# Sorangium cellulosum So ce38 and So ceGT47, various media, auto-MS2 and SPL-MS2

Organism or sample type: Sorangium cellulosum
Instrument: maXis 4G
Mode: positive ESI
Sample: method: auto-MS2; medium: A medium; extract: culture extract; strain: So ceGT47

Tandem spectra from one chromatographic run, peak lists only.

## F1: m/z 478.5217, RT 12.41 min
216.063 3
263.236 5
306.279 17
307.282 4
337.274 100
338.276 28
339.279 4

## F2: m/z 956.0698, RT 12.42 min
263.238 3
306.278 7
337.273 63
338.277 11
417.239 5
460.280 22
461.284 7
478.291 100
479.294 31
480.296 6
520.337 3
654.344 4

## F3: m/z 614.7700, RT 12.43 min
250.126 100
251.129 27
252.124 8
266.121 9
268.137 12
278.121 28
354.189 15
372.199 16
396.198 8
414.208 10
442.202 12
460.212 21
461.216 8
560.317 10
578.328 25
579.333 9
596.339 32
597.341 15

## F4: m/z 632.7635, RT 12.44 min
250.127 100
251.130 16
266.121 6
268.137 6
278.121 26
354.188 11
372.199 11
396.199 8
414.209 7
442.204 11
460.214 18
560.318 6
578.329 20
579.332 8
596.340 34
597.343 14
614.351 30
615.353 12

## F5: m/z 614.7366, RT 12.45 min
250.126 100
251.130 14
266.122 6
268.136 10
278.121 22
296.132 5
354.187 12
372.198 15
396.198 8
414.208 7
442.204 10
460.214 17
461.215 8
560.318 7
578.328 26
579.332 7
596.340 33
597.343 18

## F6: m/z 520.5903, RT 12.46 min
184.074 100
185.076 5
258.110 10
337.274 11
502.328 17
503.331 5

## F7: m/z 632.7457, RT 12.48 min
250.127 100
251.130 19
268.136 7
278.121 25
354.188 13
372.198 12
396.198 8
414.208 9
442.203 11
460.214 21
461.217 6
560.318 9
578.329 23
579.332 9
596.340 37
597.342 15
614.351 31
615.354 12

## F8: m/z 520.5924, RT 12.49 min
184.074 100
185.077 7
250.127 6
258.110 9
278.121 4
337.273 11
338.277 4
443.251 4
460.214 4
502.327 17
503.330 7

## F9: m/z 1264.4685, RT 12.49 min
278.120 3
460.212 4
503.335 4
520.338 8
521.341 3
560.315 3
578.327 12
579.329 4
596.338 68
597.342 26
598.340 7
614.349 100
615.353 39
616.353 9
617.352 4

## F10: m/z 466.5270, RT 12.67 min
294.279 13
295.283 5
299.257 7
325.273 100
326.276 19
327.279 5
454.293 7

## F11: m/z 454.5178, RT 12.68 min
239.236 7
257.247 7
282.279 11
299.259 3
313.274 100
314.278 24
315.278 3

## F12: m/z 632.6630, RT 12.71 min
250.127 100
251.130 15
268.137 12
278.121 32
354.189 25
372.197 17
396.196 17
414.208 17
442.203 28
460.213 28
560.317 12
578.328 31
579.329 13
596.339 32
597.340 13
614.348 47
615.352 20
616.349 10

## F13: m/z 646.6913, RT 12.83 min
250.126 100
251.129 13
266.121 8
268.137 8
278.121 15
368.203 10
386.213 12
410.214 11
428.224 9
456.218 10
474.229 20
574.333 9
592.343 25
593.347 13
610.354 33
611.357 17
628.365 28
629.370 10

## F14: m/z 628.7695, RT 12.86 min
248.111 9
250.126 100
251.130 20
278.121 12
349.234 12
350.238 9
384.202 9
386.210 8
428.222 11
446.232 8
456.217 10
468.255 8
474.231 14
574.335 10
592.344 20
610.355 32
611.357 18
614.353 8

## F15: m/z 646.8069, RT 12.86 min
250.126 100
251.129 17
266.120 7
268.135 7
278.120 16
368.203 10
386.214 16
410.212 10
428.222 7
456.219 11
474.230 19
574.332 10
592.344 25
593.348 11
610.355 35
611.356 15
628.364 26
629.368 11

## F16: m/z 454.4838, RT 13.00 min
216.063 4
282.278 16
283.281 5
313.273 100
314.276 23
315.276 5

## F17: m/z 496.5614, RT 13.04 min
184.074 100
185.077 7
186.077 3
258.111 11
313.273 10
314.277 5
419.253 4
478.327 16
479.330 8

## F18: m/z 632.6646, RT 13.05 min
222.095 13
250.126 100
251.129 19
252.123 8
278.120 28
354.188 13
372.198 10
442.204 17
443.205 8
454.238 7
460.213 14
461.216 7
578.329 14
579.329 9
596.337 22
597.342 7
614.349 29
615.354 7

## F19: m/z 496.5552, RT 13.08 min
184.074 100
185.075 3
258.110 8
313.273 13
314.277 5
471.270 5
478.328 17
479.331 7

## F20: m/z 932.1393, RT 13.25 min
193.159 42
199.149 23
201.164 35
217.123 24
225.112 18
343.189 19
421.272 18
439.282 35
457.293 29
781.466 19
799.477 25
817.486 32
818.491 20
877.557 20
895.570 51
896.573 29
913.580 100
914.584 65

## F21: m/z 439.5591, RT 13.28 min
169.101 58
171.117 58
173.132 65
185.134 60
197.133 67
199.149 61
201.164 57
209.132 76
211.148 100
213.163 68
223.148 61
235.147 57
237.164 63
239.180 84
249.164 53
251.179 63
353.210 83
421.272 83

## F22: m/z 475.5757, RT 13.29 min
159.117 47
173.133 54
183.117 50
185.133 57
187.149 48
197.132 60
199.148 58
201.164 47
209.133 73
211.148 79
225.164 42
229.159 52
269.154 52
285.149 54
287.164 56
325.179 42
439.283 70
457.294 100

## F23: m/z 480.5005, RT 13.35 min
216.063 7
265.254 8
308.293 16
309.298 5
339.289 100
340.291 27
341.295 7

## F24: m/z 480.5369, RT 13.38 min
247.240 3
265.252 6
308.294 18
309.295 3
339.288 100
340.292 22
341.296 4

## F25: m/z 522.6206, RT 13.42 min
184.074 100
185.077 7
258.110 12
339.288 12
504.344 14
505.347 6

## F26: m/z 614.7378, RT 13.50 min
250.126 100
251.129 19
252.122 7
266.122 6
268.137 24
269.139 7
278.121 26
372.200 7
442.203 28
443.207 6
460.214 47
461.216 11
462.216 6
578.328 18
579.330 6
596.340 75
597.342 31
598.341 10

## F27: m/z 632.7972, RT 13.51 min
250.127 100
251.129 16
252.123 5
266.121 6
268.137 26
278.121 20
372.199 6
442.203 23
443.207 7
460.214 41
461.217 13
578.328 15
579.331 6
596.340 54
597.343 24
598.341 5
614.351 27
615.354 12

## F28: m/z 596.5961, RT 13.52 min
250.126 100
268.135 16
278.120 24
296.135 16
311.197 12
339.289 12
354.188 14
414.210 17
442.202 62
443.200 12
460.213 75
461.214 20
462.218 11
471.156 17
560.316 18
561.319 13
578.327 40
579.327 12

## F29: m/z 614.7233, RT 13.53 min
250.127 100
251.129 17
252.123 5
266.121 8
268.136 27
269.140 5
278.121 24
384.197 5
442.203 29
443.206 7
460.214 49
461.217 10
560.317 6
578.329 16
579.330 8
596.339 75
597.342 28
598.342 11

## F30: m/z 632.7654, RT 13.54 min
250.127 100
251.129 17
266.121 6
268.137 22
278.121 22
296.132 5
442.204 27
443.207 6
460.214 43
461.218 12
560.318 5
578.329 14
579.332 6
596.340 56
597.342 22
598.342 7
614.350 28
615.354 10
